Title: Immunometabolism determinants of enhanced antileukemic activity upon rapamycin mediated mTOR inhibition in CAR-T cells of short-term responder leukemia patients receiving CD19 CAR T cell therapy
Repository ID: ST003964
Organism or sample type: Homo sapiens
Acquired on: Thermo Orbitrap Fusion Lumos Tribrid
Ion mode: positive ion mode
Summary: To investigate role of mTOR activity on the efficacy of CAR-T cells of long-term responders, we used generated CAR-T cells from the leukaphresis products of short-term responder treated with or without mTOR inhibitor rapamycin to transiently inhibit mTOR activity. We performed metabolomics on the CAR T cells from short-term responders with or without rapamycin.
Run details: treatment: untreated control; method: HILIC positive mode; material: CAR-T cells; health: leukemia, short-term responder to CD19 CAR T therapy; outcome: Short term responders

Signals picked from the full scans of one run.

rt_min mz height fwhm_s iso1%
1.02 251.0815 7.9e5 4 -
1.02 419.2696 5.9e5 3 -
1.02 159.3292 2.0e5 5 -
1.03 361.2220 6.8e5 3 -
1.03 263.1278 6.3e5 5 -
1.03 269.2476 6.1e5 3 -
1.03 589.3268 4.1e5 3 -
1.03 293.2478 4.1e5 4 -
1.03 491.2916 3.4e5 3 -
1.03 321.2787 3.2e5 4 -
1.03 125.0710 2.6e5 5 -
1.04 364.2142 1.3e6 2 -
1.04 688.6082 1.2e6 5 -
1.04 283.2268 1.1e6 3 -
1.04 415.3419 1.1e6 6 -
1.04 741.3998 9.4e5 4 48
1.04 397.2009 9.0e5 5 -
1.04 696.3609 8.6e5 6 -
1.04 311.2583 8.3e5 3 -
1.04 363.2065 7.2e5 4 -
1.04 378.2297 6.9e5 4 -
1.04 314.2691 6.5e5 2 -
1.04 325.2738 6.3e5 4 -
1.04 163.0753 6.3e5 3 -
1.04 305.2477 5.9e5 3 -
1.04 307.2635 5.2e5 3 -
1.04 385.3466 4.7e5 3 -
1.04 299.1623 4.7e5 4 -
1.04 328.2849 4.4e5 2 -
1.04 309.2427 4.0e5 6 -
1.04 596.1937 3.9e5 2 -
1.04 353.2685 2.9e5 2 -
1.04 75.9273 2.8e5 4 -
1.04 193.1223 1.9e5 4 -
1.05 375.1814 1.4e6 3 23
1.05 251.2006 1.3e6 3 -
1.05 255.1956 1.2e6 3 -
1.05 265.2163 1.1e6 3 -
1.05 674.4620 1.1e6 3 -
1.05 286.2378 9.8e5 3 -
1.05 98.9842 8.9e5 3 -
1.05 627.2850 8.6e5 3 -
1.05 673.2814 8.2e5 3 -
1.05 628.6025 8.2e5 3 -
1.05 876.7981 7.7e5 4 -
1.05 381.1711 7.2e5 2 -
1.05 300.2535 5.9e5 3 -
1.05 646.6134 5.9e5 2 -
1.05 653.3001 5.7e5 3 -
1.05 333.3000 5.5e5 4 -
1.05 267.1228 5.3e5 2 -
1.05 395.2427 4.5e5 5 -
1.05 228.2323 4.2e5 6 -
1.05 325.2373 4.1e5 4 -
1.05 323.1856 4.1e5 3 -
1.05 293.2114 4.0e5 6 -
1.05 378.2484 3.8e5 4 -
1.05 262.2530 3.7e5 4 -
1.05 479.2806 3.6e5 5 -
1.05 387.3110 3.6e5 5 -
1.05 149.0233 3.6e5 6 -
1.05 115.0754 3.3e5 9 -
1.05 624.6277 3.3e5 3 -
1.05 253.1798 2.2e5 3 -
1.05 387.1923 2.0e5 5 -
1.06 604.6027 1.3e6 3 42
1.06 622.6128 1.1e6 3 41
1.06 149.1325 9.6e5 4 -
1.06 123.9643 7.9e5 14 -
1.06 275.2370 7.6e5 3 -
1.06 285.2214 7.2e5 3 -
1.06 237.1850 7.0e5 3 -
1.06 482.3321 6.7e5 3 -
1.06 670.3274 6.1e5 5 -
1.06 689.4251 5.9e5 3 -
1.06 121.1012 5.8e5 4 -
1.06 424.2907 4.6e5 3 -
1.06 309.2790 4.5e5 3 -
1.06 350.1983 4.1e5 3 -
1.06 449.1489 3.9e5 4 -
1.06 413.1958 3.8e5 9 -
1.06 281.2112 3.6e5 3 -
1.06 540.3743 3.6e5 3 -
1.06 322.1676 3.5e5 3 -
1.06 343.2245 3.5e5 2 -
1.06 233.9149 3.4e5 5 -
1.06 223.1695 3.3e5 4 -
1.06 135.1169 3.1e5 6 -
1.06 206.1903 3.1e5 3 -
1.06 250.0253 2.9e5 5 -
1.06 195.1380 2.8e5 3 -
1.07 259.1694 1.1e6 7 -
1.07 548.5399 9.7e5 3 52
1.07 81.0447 9.2e5 38 -
1.07 181.1587 8.2e5 3 -
1.07 105.9536 7.0e5 8 -
1.07 341.2322 6.8e5 3 -
1.07 211.1693 6.5e5 4 -
1.07 398.3417 6.4e5 3 -
1.07 227.1644 6.3e5 4 -
1.07 175.1481 4.7e5 3 -
1.07 245.1749 4.4e5 3 -
1.07 394.3526 4.3e5 5 -
1.07 340.3577 4.3e5 2 -
1.07 253.0216 4.3e5 3 -
1.07 486.4513 3.9e5 3 -
1.07 722.4469 3.6e5 4 -
1.07 350.3266 3.5e5 5 -
1.07 162.0087 3.4e5 16 -
1.07 282.2792 3.4e5 3 -
1.07 156.1383 3.3e5 5 -
1.07 349.1909 3.3e5 2 -
1.07 283.1906 3.2e5 3 -
1.07 335.2582 3.1e5 5 -
1.07 620.5970 3.0e5 2 -
1.07 416.3006 2.7e5 3 -
1.07 671.4142 2.6e5 3 -
1.07 344.2278 2.2e5 6 -
1.08 163.1481 1.3e6 3 -
1.08 81.0698 1.1e6 3 -
1.08 133.1012 9.9e5 4 -
1.08 542.3896 9.5e5 3 -
1.08 149.0961 8.4e5 4 -
1.08 284.2950 6.9e5 3 -
1.08 254.2115 5.4e5 3 -
1.08 193.1587 5.3e5 5 -
1.08 358.2591 5.0e5 4 -
1.08 566.5501 5.0e5 3 -
1.08 309.1598 4.7e5 5 -
1.08 267.2320 4.6e5 4 -
1.08 323.2584 4.2e5 10 -
1.08 600.4320 4.1e5 3 -
1.08 518.4929 4.0e5 3 -
1.08 376.2597 4.0e5 4 -
1.08 131.0855 3.9e5 3 -
1.08 189.1122 3.9e5 4 -
1.08 356.2786 3.6e5 6 -
1.08 158.1540 3.5e5 4 -
1.08 408.3685 3.2e5 6 -
1.08 128.1070 3.0e5 4 -
1.08 336.3113 2.7e5 3 -
1.08 319.2840 2.7e5 4 -
1.08 99.0441 2.6e5 8 -
1.08 170.1539 2.5e5 2 -
1.08 87.0441 2.3e5 6 -
1.09 109.1011 1.4e6 4 -
1.09 369.3362 1.1e6 3 -
1.09 337.2013 7.1e5 3 -
1.09 415.3781 6.4e5 3 -
1.09 397.3677 6.4e5 2 -
1.09 256.2637 5.8e5 6 -
1.09 368.3158 5.4e5 7 -
1.09 227.2008 4.7e5 5 -
1.09 393.2855 2.7e5 2 -
1.10 291.2533 1.1e6 4 -
1.10 387.3469 1.0e6 3 -
1.10 368.2641 8.9e5 3 -
1.10 308.2798 8.0e5 3 -
1.10 509.2798 7.9e5 6 -
1.10 404.3737 7.5e5 3 -
1.10 335.2946 7.2e5 6 -
1.10 382.3009 6.8e5 5 -
1.10 371.3155 5.9e5 2 -
1.10 337.2376 5.2e5 8 -
1.10 492.4774 4.6e5 3 -
1.10 153.0910 3.1e5 3 -
1.10 510.4876 3.1e5 3 -
1.10 151.1481 3.1e5 3 -
1.10 99.0553 1.6e5 6 -
1.11 411.3473 1.1e6 4 -
1.11 452.3944 5.5e5 3 -
1.11 380.3367 5.1e5 3 -
1.11 394.3163 2.3e5 3 -
1.12 506.4047 1.1e6 5 -
1.12 123.1168 8.9e5 8 -
1.12 556.4052 8.1e5 4 44
1.12 97.1012 8.1e5 3 -
1.12 438.3786 7.0e5 5 -
1.12 79.0416 5.8e5 8 -
1.12 159.0804 5.5e5 3 -
1.12 239.2371 3.6e5 3 -
1.12 298.2742 2.9e5 3 -
1.12 402.3580 2.7e5 3 -
1.12 196.1446 2.2e5 4 -
1.12 85.3256 2.2e5 2 -
1.12 351.2382 1.8e5 2 -
1.13 335.2794 1.2e6 4 -
1.13 80.0495 1.1e6 8 -
1.13 385.1772 6.9e5 5 -
1.13 418.3532 6.7e5 3 -
1.13 424.3635 6.7e5 5 -
1.13 401.3262 6.1e5 3 -
1.13 229.1436 5.8e5 2 -
1.13 471.3676 5.7e5 4 -
1.13 137.1325 4.4e5 4 -
1.13 444.3319 4.3e5 2 -
1.13 111.1168 4.3e5 3 -
1.13 83.0855 4.2e5 3 -
1.13 145.9792 4.1e5 22 -
1.13 242.2115 3.4e5 6 -
